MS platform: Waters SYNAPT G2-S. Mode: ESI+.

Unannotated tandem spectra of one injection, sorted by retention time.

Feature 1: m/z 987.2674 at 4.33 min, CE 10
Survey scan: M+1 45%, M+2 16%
<pre>
284.3485: 2
331.0811: 4
353.0627: 3
478.0703: 2
495.3940: 3
533.1274: 4
554.6512: 4
561.1279: 5
582.8442: 3
807.1827: 2
807.1990: 3
827.2067: 2
956.8702: 4
969.2605: 4
971.2059: 3
976.2732: 3
979.6083: 4
987.2679: 100
</pre>

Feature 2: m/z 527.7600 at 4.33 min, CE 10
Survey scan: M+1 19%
<pre>
67.0312: 21
79.9260: 100
249.0367: 28
250.0374: 56
342.0745: 46
377.3746: 22
377.8100: 21
407.0359: 34
409.4488: 22
432.7400: 22
481.7578: 21
</pre>

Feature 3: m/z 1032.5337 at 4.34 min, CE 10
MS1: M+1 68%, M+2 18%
<pre>
53.9537: 8
325.1092: 12
357.8648: 15
363.8950: 7
386.0679: 7
511.5323: 8
547.0150: 12
770.1098: 8
820.4370: 7
905.5876: 7
1004.1390: 8
1032.5343: 100
</pre>

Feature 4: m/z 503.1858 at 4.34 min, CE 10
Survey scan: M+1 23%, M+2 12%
<pre>
111.0392: 3
125.0751: 1
160.9884: 2
164.1720: 1
189.9905: 1
263.1825: 1
293.1010: 1
322.9794: 1
331.0785: 1
340.1142: 1
341.7997: 1
360.6906: 1
363.9865: 1
423.2176: 1
442.4638: 1
460.8455: 2
501.0293: 1
503.1873: 100
</pre>

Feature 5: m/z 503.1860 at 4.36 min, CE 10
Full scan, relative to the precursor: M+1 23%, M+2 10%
<pre>
160.9896: 3
185.9591: 3
204.9750: 2
206.0799: 6
253.8836: 3
279.7717: 3
285.8875: 2
325.1154: 2
332.8439: 4
387.0436: 3
387.9164: 2
391.0178: 2
412.7991: 3
419.1298: 3
421.1028: 6
500.2704: 2
500.5246: 4
503.1846: 100
</pre>

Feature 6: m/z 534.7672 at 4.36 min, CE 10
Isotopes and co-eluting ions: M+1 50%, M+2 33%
<pre>
141.1136: 8
161.1334: 11
230.7635: 7
255.2016: 10
268.0369: 12
312.0258: 12
316.0551: 13
373.2163: 20
384.2751: 20
422.0602: 9
452.5050: 8
453.7420: 6
463.4484: 8
511.2030: 10
527.1495: 10
527.7579: 73
528.2571: 32
534.7678: 100
</pre>

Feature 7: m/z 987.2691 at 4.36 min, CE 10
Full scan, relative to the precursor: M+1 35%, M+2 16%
<pre>
177.0547: 10
194.9822: 14
303.0578: 20
353.0482: 20
393.0730: 15
517.1046: 20
537.3087: 10
559.9645: 13
673.8848: 15
795.1820: 16
804.8530: 11
906.5887: 11
906.9887: 10
923.0328: 10
933.2599: 15
969.2592: 13
987.2586: 76
987.2728: 100
</pre>

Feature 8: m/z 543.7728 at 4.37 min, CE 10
<pre>
119.0467: 29
279.1481: 43
303.0503: 30
303.2072: 21
321.8024: 45
354.9952: 24
357.9745: 16
382.1156: 26
429.0184: 24
438.0432: 24
443.5325: 16
444.2355: 46
447.8060: 16
461.7413: 32
470.7280: 47
534.7662: 54
536.7766: 24
543.7740: 100
</pre>

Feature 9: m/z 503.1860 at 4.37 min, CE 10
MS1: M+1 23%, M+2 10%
<pre>
181.9472: 4
197.1779: 3
287.0523: 3
309.7599: 4
326.6511: 6
349.9618: 8
362.7451: 5
363.2955: 3
373.7917: 4
375.1024: 4
387.3571: 4
421.0968: 5
426.3863: 10
444.0685: 5
462.1367: 5
477.1208: 5
479.4243: 4
503.1857: 100
</pre>

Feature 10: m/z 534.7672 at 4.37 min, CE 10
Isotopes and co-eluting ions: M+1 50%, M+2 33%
<pre>
142.1208: 10
271.1827: 8
273.0559: 13
311.7401: 16
330.0559: 8
345.8576: 10
457.1927: 22
457.7044: 31
477.0637: 30
505.5546: 16
512.0780: 9
526.7572: 13
527.7546: 35
528.2672: 8
532.4366: 13
534.7675: 100
</pre>

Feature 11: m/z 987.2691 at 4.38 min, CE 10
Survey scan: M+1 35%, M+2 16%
<pre>
268.0815: 5
353.0630: 5
386.2353: 5
462.7196: 5
477.1544: 7
489.1974: 5
533.1223: 12
565.3071: 7
577.9160: 21
643.6225: 5
711.6038: 9
715.5173: 10
734.1118: 7
826.2380: 8
933.2469: 22
969.2660: 6
976.6893: 7
987.2733: 100
</pre>

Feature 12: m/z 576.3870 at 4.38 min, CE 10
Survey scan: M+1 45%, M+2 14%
<pre>
61.0327: 6
88.9644: 6
105.9933: 6
142.1183: 14
145.1025: 28
147.1124: 17
219.9089: 6
253.1981: 11
254.1971: 8
255.2068: 6
287.0525: 6
387.4490: 16
438.4369: 10
478.7023: 12
494.5251: 8
519.7745: 24
532.1483: 8
576.3847: 100
</pre>

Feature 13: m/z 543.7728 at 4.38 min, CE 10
<pre>
170.9967: 23
299.0447: 45
318.0692: 23
353.9720: 27
361.0485: 52
382.0263: 32
382.9766: 31
401.6679: 24
441.9547: 26
453.0208: 23
497.7220: 20
513.4859: 33
527.7609: 40
535.7496: 21
536.2540: 50
537.2673: 93
541.0731: 19
543.7750: 100
</pre>

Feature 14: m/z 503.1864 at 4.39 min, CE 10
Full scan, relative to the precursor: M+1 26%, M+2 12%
<pre>
51.9862: 6
147.0436: 13
193.0866: 6
271.0279: 6
292.1010: 7
331.0844: 6
335.0899: 8
338.0083: 7
341.8402: 9
360.0423: 7
373.6986: 7
403.1018: 9
421.0900: 12
432.4399: 8
433.0940: 11
486.0984: 7
501.2050: 24
503.1889: 100
</pre>

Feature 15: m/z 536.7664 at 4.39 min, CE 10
<pre>
147.1187: 34
185.1270: 32
216.8762: 24
229.8336: 17
240.8860: 51
249.0134: 17
358.9820: 25
372.9776: 25
443.8162: 18
452.9767: 18
457.2028: 39
457.7077: 32
472.0268: 20
499.7475: 52
505.1363: 18
527.7551: 81
528.2573: 73
536.7645: 100
</pre>

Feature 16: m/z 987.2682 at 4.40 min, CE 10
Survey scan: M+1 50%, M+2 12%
<pre>
202.0659: 6
383.3246: 7
434.7743: 7
476.0095: 6
533.1293: 15
568.8868: 13
569.1235: 8
674.7556: 9
726.2708: 8
820.8630: 7
862.9459: 9
932.3588: 7
965.1240: 14
969.2653: 20
969.2929: 7
972.2572: 9
987.2659: 100
987.2828: 31
</pre>

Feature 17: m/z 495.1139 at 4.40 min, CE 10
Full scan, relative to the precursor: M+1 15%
<pre>
109.0269: 68
129.0332: 66
147.0444: 36
181.0475: 64
193.9286: 45
208.2558: 55
235.0245: 28
246.0543: 30
257.1989: 40
313.3436: 30
317.0657: 100
331.8652: 49
333.0790: 62
368.7796: 36
410.2014: 49
443.0085: 30
453.7847: 51
495.1071: 72
</pre>

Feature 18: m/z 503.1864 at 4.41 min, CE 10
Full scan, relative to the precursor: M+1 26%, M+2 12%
<pre>
118.0985: 5
147.0449: 4
201.0168: 8
203.0870: 4
217.0111: 5
300.1809: 5
315.1669: 5
317.0644: 5
323.1287: 13
327.3893: 9
331.0756: 4
331.0891: 7
358.9303: 5
373.1750: 5
421.1162: 5
452.3071: 7
454.0533: 5
503.1852: 100
</pre>

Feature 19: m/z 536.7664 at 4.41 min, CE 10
<pre>
137.0590: 9
145.0993: 19
181.8971: 15
349.0426: 10
361.8303: 11
375.0940: 9
412.2358: 12
424.9806: 8
457.1934: 14
457.7030: 21
458.2041: 10
458.2118: 21
517.7438: 10
527.7618: 100
528.1589: 10
528.2545: 18
529.7513: 19
536.7729: 43
</pre>

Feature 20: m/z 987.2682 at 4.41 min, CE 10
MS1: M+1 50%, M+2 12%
<pre>
72.8977: 5
272.7156: 5
323.2919: 4
446.8600: 4
477.1338: 17
493.1033: 7
533.0266: 13
533.1214: 8
535.4108: 5
570.0049: 7
793.3101: 13
807.8684: 9
809.5889: 5
876.1969: 7
987.2688: 100
</pre>

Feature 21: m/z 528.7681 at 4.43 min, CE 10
<pre>
229.0673: 4
243.1048: 4
247.0219: 4
255.2085: 4
260.8395: 4
331.0761: 16
332.0834: 4
342.7701: 4
351.7210: 3
361.1736: 4
456.9002: 3
462.7365: 9
462.7476: 6
508.1236: 8
509.1290: 7
510.0186: 6
519.7628: 7
528.7673: 100
</pre>

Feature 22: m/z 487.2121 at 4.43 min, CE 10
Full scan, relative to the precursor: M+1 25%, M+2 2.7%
<pre>
69.0954: 10
94.0393: 10
112.9044: 10
126.0612: 26
133.1761: 11
172.1226: 13
271.1159: 21
328.0674: 12
329.0642: 13
385.8491: 9
403.1601: 20
411.1550: 10
419.9072: 9
449.1138: 13
470.0916: 11
487.2127: 100
</pre>

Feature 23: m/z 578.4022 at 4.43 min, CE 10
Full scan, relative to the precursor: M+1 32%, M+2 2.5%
<pre>
173.1296: 2
208.9870: 1
255.2093: 4
305.2173: 2
405.1798: 1
417.3544: 2
486.0170: 5
499.0202: 2
502.0511: 2
521.2599: 1
545.8051: 2
555.7395: 1
560.3893: 3
560.4085: 1
561.3918: 1
571.1793: 1
573.0453: 2
578.4025: 100
</pre>

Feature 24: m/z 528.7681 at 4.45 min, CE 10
<pre>
68.9593: 4
87.0431: 4
167.0000: 5
179.0098: 3
234.0150: 5
258.2024: 4
331.6938: 8
333.0806: 6
351.1639: 3
390.2010: 5
399.3491: 4
441.0921: 4
462.7448: 6
513.3324: 4
528.7652: 100
</pre>

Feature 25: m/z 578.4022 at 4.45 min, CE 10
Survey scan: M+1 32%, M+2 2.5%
<pre>
144.9863: 3
161.1306: 5
216.8113: 3
255.2078: 4
256.2224: 19
275.7332: 3
315.0481: 4
384.1216: 3
386.0743: 5
391.6721: 7
415.0022: 4
422.1934: 3
435.2669: 6
532.0344: 4
560.3854: 7
562.4004: 4
564.4042: 4
578.4001: 100
</pre>

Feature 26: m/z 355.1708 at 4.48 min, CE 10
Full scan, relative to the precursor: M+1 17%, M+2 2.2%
<pre>
95.0422: 6
109.9496: 7
112.9005: 10
173.8316: 7
187.1754: 6
190.8269: 15
225.0918: 8
275.8669: 7
295.1479: 26
307.0961: 11
310.2396: 10
326.1762: 6
337.1005: 10
346.8055: 6
355.1728: 100
</pre>

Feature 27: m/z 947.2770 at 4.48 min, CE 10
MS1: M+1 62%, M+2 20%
<pre>
70.9461: 16
153.8523: 11
299.3233: 18
318.0576: 12
331.0766: 100
332.0760: 12
332.0830: 42
363.3704: 9
398.0885: 10
475.1285: 21
493.1250: 10
656.1125: 34
664.7447: 8
785.2318: 20
798.2749: 10
899.7759: 8
942.7057: 16
947.2700: 84
</pre>

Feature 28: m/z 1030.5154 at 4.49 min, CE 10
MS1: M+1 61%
<pre>
96.9173: 3
101.1289: 3
101.1406: 3
207.1898: 6
323.0461: 3
340.3144: 10
370.7762: 3
424.8340: 3
432.0278: 3
497.3007: 3
578.1835: 3
583.2867: 4
678.9331: 3
773.1323: 4
855.7696: 3
946.0870: 9
984.6019: 5
1030.5133: 100
</pre>

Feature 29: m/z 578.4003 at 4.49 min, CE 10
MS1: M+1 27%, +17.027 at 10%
<pre>
140.1059: 79
174.1325: 71
188.9494: 71
192.1230: 47
200.2556: 44
239.9121: 44
286.8083: 44
315.1720: 88
433.9453: 53
466.3957: 100
492.4077: 44
508.7867: 41
554.1301: 82
578.4050: 68
</pre>

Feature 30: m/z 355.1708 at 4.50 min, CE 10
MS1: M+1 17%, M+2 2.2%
<pre>
211.1564: 42
226.0173: 19
227.7966: 18
254.0891: 41
272.0461: 37
274.9658: 28
355.1675: 100
</pre>

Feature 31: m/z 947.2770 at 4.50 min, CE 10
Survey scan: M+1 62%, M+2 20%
<pre>
75.0215: 13
134.9451: 13
177.0004: 13
331.0781: 100
332.0823: 42
332.1047: 21
333.0891: 16
426.0638: 23
468.0985: 34
477.7605: 20
493.1238: 19
493.1377: 14
511.0569: 13
527.2195: 15
647.1651: 45
697.6481: 18
740.4526: 14
947.2693: 61
</pre>

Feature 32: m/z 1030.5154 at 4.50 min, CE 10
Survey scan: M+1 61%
<pre>
73.9830: 3
93.1027: 3
121.0724: 3
227.2577: 3
390.9405: 4
472.4231: 3
519.0418: 6
547.2831: 7
587.1093: 4
619.7944: 3
662.7231: 4
758.0339: 4
798.8577: 3
809.9078: 4
826.7322: 3
882.8647: 8
960.1216: 5
1030.5142: 100
</pre>

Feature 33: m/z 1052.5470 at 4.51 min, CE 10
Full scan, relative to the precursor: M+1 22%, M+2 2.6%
<pre>
146.0240: 6
152.1409: 4
162.1263: 6
163.1299: 4
415.3499: 3
502.1293: 4
804.2707: 3
834.6572: 3
841.0082: 3
846.5091: 4
904.1729: 8
909.9459: 10
969.0921: 2
1015.5248: 4
1034.5443: 3
1050.5449: 40
1050.6498: 3
1052.5436: 100
</pre>

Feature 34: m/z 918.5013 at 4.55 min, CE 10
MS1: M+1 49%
<pre>
162.1282: 1
164.1457: 1
378.3126: 1
565.9565: 1
593.1665: 1
663.0641: 1
674.8868: 1
677.3975: 1
694.5087: 1
728.8016: 1
778.0726: 1
827.8209: 1
829.9263: 1
842.0040: 1
864.7784: 1
877.1525: 1
900.4917: 1
918.4996: 100
</pre>

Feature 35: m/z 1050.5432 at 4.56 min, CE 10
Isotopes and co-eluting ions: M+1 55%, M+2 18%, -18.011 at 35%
<pre>
432.3469: 1
1050.5432: 100
</pre>

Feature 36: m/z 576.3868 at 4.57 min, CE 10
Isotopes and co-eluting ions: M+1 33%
<pre>
218.9816: 2
255.2119: 1
352.9391: 1
366.0219: 1
405.6853: 1
405.6942: 1
416.1764: 2
417.9969: 1
423.1913: 1
433.3459: 1
436.1013: 1
479.9796: 1
489.2076: 2
531.3598: 1
552.2337: 1
555.7274: 2
559.3751: 1
576.3862: 100
</pre>

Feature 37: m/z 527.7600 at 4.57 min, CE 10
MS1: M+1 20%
<pre>
143.0845: 9
144.0881: 6
250.0399: 7
255.0198: 6
292.1999: 8
327.3243: 7
331.0801: 9
334.7794: 4
396.3137: 7
411.0871: 5
416.3405: 4
453.7559: 7
512.0009: 5
516.8625: 4
520.2730: 10
521.0306: 5
524.4239: 4
527.7595: 100
</pre>

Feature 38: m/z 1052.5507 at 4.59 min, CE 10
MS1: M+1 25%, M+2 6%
<pre>
107.0876: 2
163.1284: 1
245.0175: 1
313.0633: 1
432.3425: 1
433.3517: 2
660.2446: 1
668.7520: 1
730.9825: 1
782.7460: 1
785.5904: 1
853.8849: 2
875.7775: 1
978.5812: 2
995.1608: 2
1033.5259: 2
1050.5397: 29
1052.5474: 100
</pre>

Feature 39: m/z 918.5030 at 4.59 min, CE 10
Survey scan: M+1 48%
<pre>
162.9834: 1
166.0668: 1
249.0397: 10
353.1853: 2
413.7274: 2
432.3488: 3
569.1682: 2
617.9507: 2
647.5142: 2
677.8842: 2
680.5400: 2
756.4338: 2
767.9614: 2
813.6896: 4
900.5145: 2
906.8829: 2
911.2524: 2
918.5016: 100
</pre>

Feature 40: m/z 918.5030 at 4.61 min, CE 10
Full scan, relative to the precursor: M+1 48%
<pre>
97.0300: 5
145.0498: 7
166.1205: 5
215.1832: 4
246.8157: 4
303.0549: 6
415.3337: 6
429.5027: 4
432.3377: 9
432.3488: 17
435.9901: 4
498.9413: 5
545.6771: 6
647.7499: 4
744.5376: 4
794.5172: 6
813.9072: 4
918.4995: 100
</pre>

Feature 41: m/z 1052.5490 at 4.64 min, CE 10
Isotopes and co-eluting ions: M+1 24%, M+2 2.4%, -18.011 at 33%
<pre>
50.9156: 20
51.0454: 51
262.2112: 23
381.3579: 39
414.3363: 24
555.5620: 61
607.9211: 44
608.2930: 21
832.7751: 45
1020.6661: 27
1031.5236: 24
1032.5425: 67
1033.5166: 23
1033.5370: 23
1033.5531: 22
1033.5746: 24
1050.5410: 24
1052.5460: 100
</pre>

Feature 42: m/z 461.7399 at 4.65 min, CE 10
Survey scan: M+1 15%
<pre>
119.0847: 1
127.0108: 1
141.1141: 1
184.0344: 1
255.2085: 1
273.2238: 1
295.8875: 1
295.9823: 1
309.1293: 1
380.7161: 1
391.1730: 5
391.1808: 7
391.6825: 4
391.7047: 1
392.1833: 1
392.6872: 1
429.7105: 1
461.7383: 100
</pre>

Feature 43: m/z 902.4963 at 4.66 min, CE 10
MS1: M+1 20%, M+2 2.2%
<pre>
173.1304: 3
199.1457: 2
230.0070: 1
255.2101: 1
353.7967: 2
397.3157: 3
415.3416: 2
577.3989: 1
646.8818: 2
679.3138: 2
702.6285: 2
780.6925: 2
780.7731: 2
838.5162: 2
850.0013: 2
861.4535: 2
900.4926: 7
902.4949: 100
</pre>

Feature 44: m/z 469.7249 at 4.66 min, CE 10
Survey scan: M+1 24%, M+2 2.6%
<pre>
70.9055: 22
170.9962: 21
224.1388: 45
230.7387: 25
243.8957: 21
248.0327: 21
255.2084: 39
283.9727: 54
328.2810: 33
391.1771: 27
391.6779: 25
396.3222: 73
407.3880: 100
414.3340: 25
435.1502: 21
452.3087: 34
469.7267: 33
</pre>

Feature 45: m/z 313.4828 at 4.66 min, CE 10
<pre>
85.0266: 54
124.1135: 100
140.9857: 80
147.1154: 51
156.8866: 46
182.0326: 51
202.0101: 83
255.2155: 46
294.2482: 54
</pre>

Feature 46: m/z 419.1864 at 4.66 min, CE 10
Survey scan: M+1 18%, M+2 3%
<pre>
85.9991: 5
110.0707: 5
116.8743: 6
119.0056: 6
122.9720: 9
125.8878: 5
192.8891: 6
197.9577: 7
226.0699: 9
232.8195: 5
246.8081: 14
316.8829: 6
319.2236: 6
337.8739: 6
419.1823: 100
</pre>

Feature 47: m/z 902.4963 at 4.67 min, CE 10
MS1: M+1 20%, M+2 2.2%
<pre>
84.0833: 6
230.9254: 2
262.2139: 7
265.9402: 2
396.3303: 4
396.3361: 8
415.3341: 5
415.3421: 4
416.3397: 4
437.1151: 3
661.1939: 3
680.0610: 3
732.5944: 3
757.2334: 4
764.3227: 4
764.5759: 3
900.4774: 4
902.4968: 100
</pre>

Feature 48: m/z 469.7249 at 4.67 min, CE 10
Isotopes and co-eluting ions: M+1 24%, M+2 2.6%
<pre>
57.9491: 52
98.9763: 89
166.9208: 56
189.8669: 52
274.9627: 70
296.9220: 52
332.1711: 56
399.9023: 52
400.0924: 78
407.1702: 100
429.0072: 100
</pre>

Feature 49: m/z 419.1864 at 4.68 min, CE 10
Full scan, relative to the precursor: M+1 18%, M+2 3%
<pre>
106.9034: 8
125.0145: 14
179.1047: 8
254.1983: 9
388.9825: 9
397.6788: 14
398.1345: 8
419.1890: 100
</pre>

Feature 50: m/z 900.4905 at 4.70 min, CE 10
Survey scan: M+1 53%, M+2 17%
<pre>
170.8959: 3
194.0511: 3
255.2112: 4
396.3245: 5
516.7877: 3
542.3708: 4
592.2463: 2
659.6382: 3
742.0292: 2
756.4797: 2
767.9012: 3
804.1116: 2
809.4677: 3
842.8027: 3
857.1707: 3
857.6056: 4
877.9617: 2
900.4871: 100
</pre>

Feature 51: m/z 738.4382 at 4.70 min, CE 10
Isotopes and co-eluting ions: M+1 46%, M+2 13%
<pre>
161.1304: 2
173.1323: 2
177.0573: 3
199.1460: 3
255.2064: 4
255.2153: 6
273.2225: 2
396.3161: 2
396.3263: 4
400.4340: 3
414.3325: 5
415.3395: 4
447.7935: 2
461.0895: 2
616.7726: 2
671.6933: 2
697.4741: 2
738.4393: 100
</pre>

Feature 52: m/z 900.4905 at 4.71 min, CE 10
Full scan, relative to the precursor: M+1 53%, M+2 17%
<pre>
65.9459: 18
119.8494: 19
128.1352: 18
161.1319: 58
224.7902: 18
247.0424: 24
301.8643: 18
347.1576: 19
396.3248: 21
413.7050: 18
414.3339: 38
416.1512: 18
526.2136: 28
712.2432: 19
754.1938: 19
787.5888: 100
823.8329: 27
900.5040: 78
</pre>

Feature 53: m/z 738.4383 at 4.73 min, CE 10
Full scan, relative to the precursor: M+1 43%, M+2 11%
<pre>
91.0372: 1
97.0283: 2
147.1163: 1
176.1480: 1
183.1017: 2
255.2105: 10
295.9437: 2
396.3223: 2
396.3376: 1
414.3307: 13
415.3371: 3
418.9982: 2
494.6823: 2
499.5859: 6
551.2117: 2
595.1989: 2
683.4060: 2
738.4366: 100
</pre>

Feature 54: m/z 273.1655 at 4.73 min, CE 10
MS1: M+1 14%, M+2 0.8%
<pre>
67.0559: 2
112.9924: 2
125.9779: 3
149.9052: 6
166.9186: 3
273.1653: 100
</pre>

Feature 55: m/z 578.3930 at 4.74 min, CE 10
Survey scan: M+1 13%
<pre>
105.0335: 7
113.1135: 5
119.0847: 5
136.1184: 5
148.1164: 7
174.1350: 8
240.8817: 6
252.2737: 5
255.2110: 26
256.2114: 11
274.2245: 15
285.1301: 5
413.7672: 9
531.4182: 18
534.2217: 6
555.7254: 8
575.3495: 6
578.3898: 100
</pre>

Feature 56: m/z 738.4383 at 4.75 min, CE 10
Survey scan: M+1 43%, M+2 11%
<pre>
147.1116: 2
180.1347: 2
256.2187: 2
257.2197: 2
272.2093: 1
396.3240: 2
396.3333: 4
397.3257: 3
414.3328: 5
415.3402: 4
441.0212: 2
464.4053: 3
496.7961: 3
564.8948: 1
603.1134: 1
643.7795: 2
655.4521: 3
738.4362: 100
</pre>

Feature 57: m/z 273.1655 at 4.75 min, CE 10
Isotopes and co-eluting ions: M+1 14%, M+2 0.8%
<pre>
127.9495: 4
128.0485: 5
145.0998: 7
207.8146: 3
211.0710: 5
243.7625: 4
248.2702: 3
267.1953: 3
273.1663: 100
</pre>

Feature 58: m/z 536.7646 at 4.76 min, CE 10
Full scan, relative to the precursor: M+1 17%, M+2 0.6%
<pre>
105.0698: 9
147.1148: 4
147.1203: 3
377.0861: 4
386.6565: 3
404.8231: 5
418.8807: 4
435.1614: 5
457.1994: 5
461.7383: 3
467.4180: 11
471.7226: 7
486.5121: 5
500.1558: 3
527.7529: 18
528.2598: 4
528.7458: 5
536.7670: 100
</pre>

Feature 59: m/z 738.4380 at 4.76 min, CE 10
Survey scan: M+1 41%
<pre>
140.1036: 3
171.1114: 5
199.1461: 4
240.1472: 6
256.2150: 4
323.3996: 4
397.3295: 7
414.3322: 4
416.3275: 5
436.2747: 5
439.5105: 4
445.5456: 3
461.1926: 9
596.9142: 4
619.8691: 7
656.2399: 3
666.0729: 4
738.4389: 100
</pre>

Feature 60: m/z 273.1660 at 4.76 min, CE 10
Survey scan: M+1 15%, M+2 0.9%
<pre>
107.0850: 5
113.9386: 5
149.1317: 10
172.8626: 5
174.8774: 6
238.9794: 8
260.0702: 4
273.1644: 100
</pre>
